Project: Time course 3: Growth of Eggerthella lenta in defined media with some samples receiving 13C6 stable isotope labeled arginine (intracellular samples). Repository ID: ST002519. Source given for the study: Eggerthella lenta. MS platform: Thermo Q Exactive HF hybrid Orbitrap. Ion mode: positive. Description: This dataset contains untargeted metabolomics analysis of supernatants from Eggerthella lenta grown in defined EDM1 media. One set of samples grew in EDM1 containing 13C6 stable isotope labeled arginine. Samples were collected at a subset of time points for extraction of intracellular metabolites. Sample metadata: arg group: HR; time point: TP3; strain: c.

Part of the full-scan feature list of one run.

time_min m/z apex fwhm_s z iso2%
9.19 128.1071 5.6e4 5 - -
9.19 214.2105 4.8e4 22 - -
9.19 195.1227 4.7e4 13 - -
9.19 236.9568 4.0e4 13 - -
9.19 213.1241 3.9e4 8 - -
9.21 348.8577 2.9e5 12 - -
9.21 120.0809 2.7e5 6 - -
9.21 103.9557 9.3e4 10 - -
9.21 231.1030 8.3e4 100 - -
9.21 209.0923 4.6e4 19 - -
9.21 145.9856 4.5e4 15 - -
9.22 146.9805 4.3e5 15 - -
9.22 106.0499 7.4e4 3 - -
9.22 154.0170 6.0e4 4 - -
9.23 214.0461 6.0e4 17 - -
9.24 214.0299 2.4e5 3 - -
9.24 269.0268 5.4e4 2 - -
9.25 60.0446 3.5e5 3 1 -
9.25 278.8763 8.0e4 9 - -
9.25 416.8611 6.4e4 7 - -
9.26 196.9611 2.5e5 7 - -
9.26 172.1529 6.4e4 10 - -
9.26 121.9663 6.2e4 14 - -
9.26 140.9975 3.9e4 13 - -
9.27 197.1682 9.6e4 13 - -
9.27 89.0598 7.0e4 23 - -
9.27 105.9539 4.1e4 10 - -
9.28 87.0918 2.7e5 14 - -
9.28 198.1770 2.7e5 12 - -
9.28 88.0758 1.8e5 6 - -
9.28 217.0980 7.4e4 57 - -
9.28 228.2322 5.0e4 37 - -
9.28 225.2052 4.2e4 3 - -
9.29 60.0446 3.9e5 8 - -
9.29 114.0915 3.8e5 36 - -
9.29 446.8348 1.7e5 12 - -
9.29 120.9663 1.1e5 8 - -
9.29 448.8356 7.9e4 8 - -
9.29 468.8173 6.7e4 12 - -
9.29 218.9438 4.9e4 9 - -
9.29 218.1537 4.9e4 8 - -
9.29 438.8433 4.0e4 9 - -
9.30 214.1445 2.6e5 5 - -
9.30 215.0806 9.3e4 34 - -
9.30 196.1837 6.6e4 6 - -
9.30 300.8582 6.1e4 8 - -
9.30 78.0422 5.4e4 7 - -
9.32 200.1917 8.9e4 99 - -
9.32 119.0857 7.8e4 20 - -
9.32 215.0743 4.4e4 4 - -
9.32 419.3164 9.5e4 23 - -
9.33 216.0809 1.2e5 8 - -
9.33 562.3447 5.5e4 11 - -
9.33 200.0746 4.8e4 15 - -
9.33 288.1965 4.0e4 40 - -
9.35 110.0714 4.6e5 2 - -
9.35 95.0492 3.4e5 10 - -
9.35 338.9028 5.3e4 12 - -
9.35 195.1235 4.2e4 8 - -
9.36 214.1484 3.4e5 26 - -
9.36 108.0558 8.3e4 4 - -
9.36 124.0507 6.0e4 4 - -
9.36 405.9509 5.8e4 4 - -
9.38 178.0588 1.7e5 4 - -
9.38 214.1258 7.0e4 8 - -
9.39 214.1441 2.2e5 4 - -
9.39 61.0399 1.5e5 56 - -
9.39 213.2072 1.0e5 8 - -
9.39 214.9779 9.5e4 8 - -
9.39 152.0475 7.6e4 92 - -
9.39 109.0635 6.3e4 3 - -
9.39 106.0500 5.5e4 4 - -
9.40 162.0970 3.9e5 2 - -
9.40 87.0918 2.8e5 21 - -
9.40 157.0743 2.2e5 2 - -
9.40 107.0704 1.3e5 154 - -
9.40 83.0604 1.2e5 7 - -
9.40 95.0605 1.1e5 2 - -
9.40 139.9881 7.6e4 11 - -
9.40 313.1438 6.5e4 48 - -
9.40 84.0445 5.2e4 34 - -
9.40 93.0448 5.2e4 2 - -
9.42 77.0374 1.2e5 6 - -
9.43 181.8254 4.5e5 6 - -
9.43 180.4566 4.3e5 6 - -
9.43 70.0653 2.8e5 10 - -
9.43 90.0892 1.6e5 4 - -
9.43 130.0976 1.5e5 6 - -
9.43 103.0768 1.3e5 4 - -
9.43 134.1110 1.2e5 5 - -
9.43 75.0695 8.0e4 4 - -
9.44 203.1219 5.8e5 8 - -
9.44 362.2678 5.5e5 4 1 -
9.44 185.1281 5.3e5 4 - -
9.44 163.1288 4.9e5 4 - -
9.44 180.4523 4.7e5 4 - -
9.44 181.8296 4.7e5 5 - -
9.44 60.0516 3.4e5 4 - -
9.44 119.1195 3.4e5 4 - -
9.44 76.0308 3.3e5 3 - -
9.44 61.0593 2.9e5 4 - -
9.44 75.0706 2.4e5 4 - -
9.44 535.3827 2.3e5 3 - -
9.44 90.3163 2.2e5 3 - -
9.44 90.3180 2.0e5 3 - -
9.44 721.5352 2.0e5 2 - -
9.44 136.1460 1.9e5 3 - -
9.44 354.2475 1.6e5 3 - -
9.44 540.3999 1.6e5 3 - -
9.44 158.0922 1.3e5 6 - -
9.44 76.0945 1.3e5 5 - -
9.44 120.0839 1.3e5 4 - -
9.44 174.1282 1.3e5 7 - -
9.44 75.0999 1.1e5 17 - -
9.44 130.1592 8.4e4 32 - -
9.44 73.0759 7.4e4 6 - -
9.46 298.2187 9.3e4 4 - -
9.47 214.1096 4.6e5 3 - -
9.47 181.1699 1.5e5 2 - -
9.47 124.0871 1.2e5 46 - -
9.47 89.0896 4.4e5 6 - -
9.47 117.1039 4.1e5 6 - -
9.47 60.0446 3.7e5 17 - -
9.47 639.3799 1.3e5 6 - -
9.47 132.1148 1.2e5 8 - -
9.47 121.0648 7.1e4 5 - -
9.47 98.0965 5.2e4 3 - -
9.48 139.1231 1.1e5 6 - -
9.49 214.0347 3.1e5 15 - -
9.49 459.2482 1.4e5 5 - -
9.50 90.0551 5.0e5 26 - -
9.50 88.0758 2.1e5 16 - -
9.50 150.0585 2.0e5 51 - -
9.50 214.0639 1.4e5 4 - -
9.50 134.1305 6.5e4 5 - -
9.50 149.0234 4.2e4 10 - -
9.51 196.1593 2.1e5 12 - -
9.51 196.1549 9.9e4 10 - -
9.51 128.1184 5.8e4 10 - -
9.51 219.0481 5.0e4 10 - -
9.51 150.1128 4.9e4 12 - -
9.53 214.0705 4.2e5 4 - -
9.53 129.1024 1.8e5 4 - -
9.53 153.1331 1.2e5 3 - -
9.53 197.1673 7.7e4 8 - -
9.53 101.1074 6.1e4 5 - -
9.53 148.1097 5.0e4 2 - -
9.54 169.0949 1.7e5 3 - -
9.54 162.0969 8.0e4 10 - -
9.54 181.1640 7.6e4 7 - -
9.54 283.1717 6.9e4 2 - -
9.54 106.0500 4.7e4 6 - -
9.55 301.0986 1.7e5 6 - -
9.55 214.0604 1.3e5 6 - -
9.56 198.1770 2.0e5 7 - -
9.57 70.0653 2.5e5 9 - -
9.57 122.0845 1.1e5 4 - -
9.57 255.1863 8.7e4 3 - -
9.57 231.1298 6.7e4 5 - -
9.57 136.1075 5.5e4 4 - -
9.58 119.1003 2.5e5 4 - -
9.58 139.1112 1.9e5 4 - -
9.58 140.1183 1.2e5 4 - -
9.58 102.0930 9.0e4 4 - -
9.58 123.0917 8.3e4 4 - -
9.58 290.0104 7.1e4 5 - -
9.58 427.1175 4.9e4 2 - -
9.58 95.0605 4.2e4 14 - -
9.58 140.1078 4.1e4 4 - -
9.59 160.0961 2.8e5 6 - -
9.59 119.0856 7.7e4 9 - -
9.59 493.1563 4.4e4 3 - -
9.60 179.1239 1.5e5 5 - -
9.60 197.1338 1.3e5 5 - -
9.60 78.0422 5.8e4 9 - -
9.60 214.1331 5.8e4 4 - -
9.60 196.2195 5.6e4 8 - -
9.60 606.3708 4.6e4 61 - -
9.60 60.0640 4.2e4 27 - -
9.60 280.0557 4.2e4 3 - -
9.62 196.1805 1.8e5 9 - -
9.62 283.1713 7.3e4 4 - -
9.62 233.1218 5.8e4 6 - -
9.62 106.0500 4.8e4 5 - -
9.63 387.9874 4.9e4 7 - -
9.64 214.1157 1.7e5 8 - -
9.64 292.0108 4.7e4 4 - -
9.64 215.1054 1.1e5 2 - -
9.67 140.9961 2.0e5 11 - -
9.67 106.0864 1.1e5 21 - -
9.67 197.1683 9.0e4 23 - -
9.67 161.9698 6.4e4 7 - -
9.67 192.1016 4.8e4 19 - -
9.68 143.9592 2.7e5 11 - -
9.68 141.9836 9.3e4 6 - -
9.68 214.1386 8.3e4 5 - -
9.68 295.9034 4.0e4 8 - -
9.69 139.9881 2.4e5 9 - -
9.69 105.0449 2.3e5 28 - -
9.69 182.1235 6.6e4 8 - -
9.69 60.0558 6.1e4 33 - -
9.69 350.8582 6.0e4 8 - -
9.69 214.2108 5.4e4 16 - -
9.69 114.9564 5.2e4 11 - -
9.69 215.0774 5.0e4 7 - -
9.69 195.9314 4.6e4 12 - -
9.70 214.0323 3.7e5 32 - -
9.70 95.0492 3.6e5 21 - -
9.70 198.1770 2.5e5 7 - -
9.70 70.0653 2.4e5 6 - -
9.70 131.1181 2.4e5 53 - -
9.70 86.0602 1.6e5 47 - -
9.70 145.9547 1.2e5 8 - -
9.70 293.9079 1.0e5 9 - -
9.70 142.9915 6.6e4 6 - -
9.70 200.0743 5.6e4 21 - -
9.70 158.0195 5.5e4 11 - -
9.70 74.0982 4.4e4 7 - -
9.70 188.9794 3.9e4 8 - -
9.71 60.0446 3.7e5 3 - -
9.71 213.2073 9.7e4 24 - -
9.71 98.0714 8.9e4 44 - -
9.71 214.9777 7.8e4 6 - -
9.71 116.9720 7.1e4 9 - -
9.71 98.9615 7.1e4 8 - -
9.71 233.1221 6.6e4 31 - -
9.71 132.1046 5.7e4 14 - -
9.71 118.0674 5.0e4 6 - -
9.71 73.0761 4.4e4 13 - -
9.72 196.2227 5.3e4 10 - -
9.73 348.8579 1.0e5 16 - -
9.73 236.9568 9.8e4 15 - -
9.73 119.0856 7.2e4 8 - -
9.73 220.1705 6.4e4 25 - -
9.73 157.0974 4.2e4 17 - -
9.73 584.8593 3.9e4 17 - -
9.73 628.3849 3.9e4 7 - -
9.74 250.8805 4.1e4 8 - -
9.75 214.1122 2.6e5 19 - -
9.75 215.1054 9.3e4 6 - -
9.75 196.1840 8.2e4 24 - -
9.75 215.1510 4.0e4 13 - -
9.76 214.0707 4.4e5 11 1 -
9.76 214.0536 6.9e4 11 - -
9.77 60.0446 4.1e5 5 - -
9.77 158.0240 1.7e5 21 - -
9.77 259.0602 1.1e5 4 - -
9.77 158.0345 4.4e4 4 - -
9.79 78.0422 5.7e4 6 - -
9.80 214.1461 3.5e5 9 - -
9.80 214.0358 2.1e5 7 - -
9.80 291.9070 1.5e5 15 - -
9.80 193.9299 1.3e5 14 - -
9.80 103.9557 9.9e4 17 - -
9.80 196.2200 6.5e4 10 - -
9.81 198.1770 2.3e5 5 - -
9.81 228.2322 4.6e4 27 - -
9.81 272.8629 4.5e4 8 - -
9.83 95.0493 4.2e5 9 - -
9.83 114.0664 1.4e5 17 - -
9.83 119.0856 6.9e4 3 - -
9.83 229.2001 3.9e4 8 - -
9.84 146.9805 3.9e5 15 - -
9.84 142.9482 2.1e5 12 - -
9.84 105.0449 2.1e5 8 - -
9.84 196.1801 1.9e5 14 - -
9.84 214.0639 1.5e5 17 - -
9.84 370.8400 1.1e5 12 - -
9.84 234.9563 1.0e5 17 - -
9.84 198.1959 6.7e4 10 - -
9.84 157.0837 5.8e4 15 - -
9.84 262.9077 5.8e4 10 - -
9.84 313.8891 5.5e4 10 - -
9.84 118.0883 5.0e4 9 - -
9.84 200.1642 4.5e4 14 - -
9.84 87.0442 4.2e4 20 - -
9.85 70.0653 2.0e5 6 - -
9.85 88.0758 2.0e5 12 - -
9.85 220.8916 6.2e4 6 - -
9.85 196.1530 4.9e4 4 - -
9.85 195.1230 4.8e4 8 - -
9.86 60.0446 4.3e5 8 - -
9.86 231.1303 6.3e4 9 - -
9.86 64.0159 5.3e4 18 - -
9.86 196.1872 4.9e4 15 - -
9.86 209.0923 4.4e4 17 - -
9.87 90.0551 5.4e5 3 1 -
9.87 214.0674 2.6e5 19 - -
9.87 106.0499 5.4e4 8 - -
9.87 223.0545 4.2e4 7 - -
9.88 214.1156 1.7e5 18 - -
9.88 490.9051 6.1e4 2 - -
9.88 158.0196 4.7e4 5 - -
9.88 178.0354 4.2e4 30 - -
9.88 462.1475 3.9e4 22 - -
9.89 263.0134 6.5e5 3 - -
9.89 138.1141 5.4e5 3 - -
9.89 120.1035 5.2e5 22 - -
9.89 121.0876 4.5e5 3 - -
9.89 182.1363 2.1e5 3 - -
9.89 244.0414 1.7e5 3 - -
9.89 182.1235 1.1e5 3 - -
9.89 110.0714 1.1e5 5 - -
9.89 60.2568 9.9e4 3 - -
9.89 122.0813 9.5e4 4 - -
9.89 78.0423 8.7e4 10 - -
9.89 135.1144 7.1e4 3 - -
9.89 392.9280 6.3e4 2 - -
9.89 481.0564 5.5e4 3 - -
9.89 164.1127 4.1e4 2 - -
9.90 60.2578 9.7e4 3 - -
9.93 232.1148 5.3e4 7 - -
9.94 216.0810 1.4e5 36 - -
9.94 137.9834 5.8e4 3 - -
9.94 239.1496 4.1e4 16 - -
9.95 70.0653 2.1e5 6 - -
9.95 234.9480 7.0e4 5 - -
9.95 118.0686 4.5e4 16 - -
9.96 214.1496 3.4e5 12 - -
9.96 197.1682 1.2e5 23 - -
9.96 142.9388 1.2e5 7 - -
9.96 214.0491 4.5e4 5 - -
9.96 192.1022 4.3e4 5 - -
9.96 150.1278 4.0e4 65 - -
9.97 114.0915 3.8e5 12 - -
9.97 494.8131 5.6e4 20 - -
9.97 159.0267 5.3e4 15 - -
9.97 106.0499 4.4e4 6 - -
9.97 215.0355 4.0e4 20 - -
9.98 214.1547 5.3e4 7 - -
9.98 291.8980 5.1e4 10 - -
9.98 214.0437 4.4e4 7 - -
9.98 190.1231 4.2e4 37 - -
10.01 90.0551 5.6e5 10 - -
10.01 198.1814 1.3e5 5 - -
10.01 214.0362 1.1e5 6 - -
10.01 196.1522 5.9e4 10 - -
10.01 78.0422 5.3e4 3 - -
10.03 70.0653 2.0e5 8 - -
10.03 198.1954 6.4e4 9 - -
10.04 214.0295 2.3e5 9 - -
10.05 291.9069 1.2e5 24 - -
10.05 119.0856 6.9e4 12 - -
10.05 158.0195 6.1e4 20 - -
10.05 195.1225 5.4e4 15 - -
10.05 196.1177 5.0e4 7 - -
10.05 236.9569 4.6e4 20 - -
10.06 88.0758 1.8e5 12 - -
10.06 200.0745 5.8e4 22 - -
10.06 106.0497 4.1e4 6 - -
10.07 214.1462 3.2e5 11 - -
10.07 214.1090 3.1e5 4 - -
10.07 78.0422 5.6e4 4 - -
10.07 196.1869 5.0e4 8 - -
10.07 228.2323 4.6e4 23 - -
10.08 136.0620 1.8e5 81 - -
10.08 61.0399 1.8e5 18 - -
10.08 234.9563 9.0e4 30 - -
10.08 200.1641 4.1e4 13 - -
10.09 90.0551 5.2e5 4 - -
10.09 151.0355 1.8e5 28 - -
10.09 313.0164 1.1e5 7 - -
10.09 140.9619 7.3e4 39 - -
10.09 159.0267 5.4e4 11 - -
10.09 348.8581 5.3e4 21 - -
10.09 106.0499 5.0e4 6 - -
10.09 195.1234 4.4e4 5 - -
10.09 650.3977 4.0e4 4 - -
10.10 121.0875 5.6e4 17 - -
10.11 86.0602 1.9e5 15 - -
10.11 88.0758 1.9e5 6 - -
10.11 128.0194 7.7e4 26 - -
10.11 214.0466 5.7e4 5 - -
10.11 78.0422 5.2e4 3 - -
10.12 60.0446 4.9e5 4 - -
10.12 370.8403 6.4e4 21 - -
10.12 198.1958 6.4e4 8 - -
10.12 219.0483 6.0e4 29 - -
10.16 214.1438 1.8e5 6 - -
10.16 196.1189 6.4e4 12 - -
10.16 213.9746 5.4e4 43 - -
10.18 214.0672 2.9e5 3 - -
10.18 261.9178 4.3e4 14 - -
10.18 200.0744 4.2e4 10 - -
10.18 220.1705 4.0e4 15 - -
10.18 313.8891 3.9e4 21 - -
10.19 214.0499 7.9e4 7 - -
10.19 214.2091 5.5e4 11 - -
10.19 227.2196 4.3e4 5 - -
10.20 196.1616 2.8e5 37 - -
10.20 70.0653 2.2e5 7 - -
10.20 119.0856 6.6e4 7 - -
10.20 181.9882 4.9e4 24 - -
10.21 90.0551 5.3e5 10 - -
10.21 60.0446 4.4e5 5 - -
10.21 120.1035 3.6e5 4 - -
10.21 198.1770 2.7e5 22 - -
10.21 97.9689 1.9e5 20 - -
10.21 150.0585 1.9e5 25 - -
10.21 110.0088 1.4e5 20 - -
